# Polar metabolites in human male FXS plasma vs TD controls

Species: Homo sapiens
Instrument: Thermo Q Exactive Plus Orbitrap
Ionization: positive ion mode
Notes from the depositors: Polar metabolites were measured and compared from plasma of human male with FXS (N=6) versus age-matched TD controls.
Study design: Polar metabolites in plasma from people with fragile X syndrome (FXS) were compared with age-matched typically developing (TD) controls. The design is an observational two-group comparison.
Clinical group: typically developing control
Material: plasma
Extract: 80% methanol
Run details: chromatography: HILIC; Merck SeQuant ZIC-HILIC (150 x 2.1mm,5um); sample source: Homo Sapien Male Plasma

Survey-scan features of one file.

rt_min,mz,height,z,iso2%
9.72,105.102,1.3e7,1,-
9.72,88.076,1.3e7,1,-
9.72,104.107,8.8e6,-,-
9.72,123.055,4.0e6,-,-
9.74,74.097,6.2e6,-,-
9.74,70.066,5.3e5,-,-
9.81,104.107,3.3e7,-,-
9.89,88.076,1.2e7,-,-
9.89,127.087,5.6e5,-,-
9.93,105.110,2.8e6,1,-
9.93,317.056,1.6e6,1,-
9.96,104.107,4.7e7,1,-
9.98,337.171,5.0e5,-,-
10.03,471.006,2.0e6,1,15
10.03,429.979,7.2e5,-,-
10.37,175.144,7.6e5,-,-
10.44,105.102,1.1e7,-,-
10.53,203.150,3.6e6,1,-
10.56,104.118,1.6e6,-,-
10.61,105.102,1.1e7,-,-
10.61,88.076,1.1e7,-,-
10.75,88.076,1.1e7,-,-
10.78,315.079,6.5e5,-,-
10.85,293.097,7.8e6,1,2
11.02,105.102,8.8e6,-,-
11.18,105.102,9.8e6,-,-
11.28,189.160,1.4e6,1,-
11.40,127.087,5.0e5,-,-
11.45,133.097,3.0e6,1,-
11.47,116.071,3.1e6,1,-
11.47,115.087,1.3e6,1,-
11.52,127.087,5.3e5,-,-
11.67,105.102,1.1e7,-,-
11.86,161.128,9.9e5,1,-
12.12,74.097,6.4e6,-,-
12.12,127.087,5.3e5,-,-
12.15,88.076,1.1e7,-,-
12.49,127.087,5.2e5,-,-
12.53,147.113,7.8e6,1,-
12.53,130.086,5.4e6,1,-
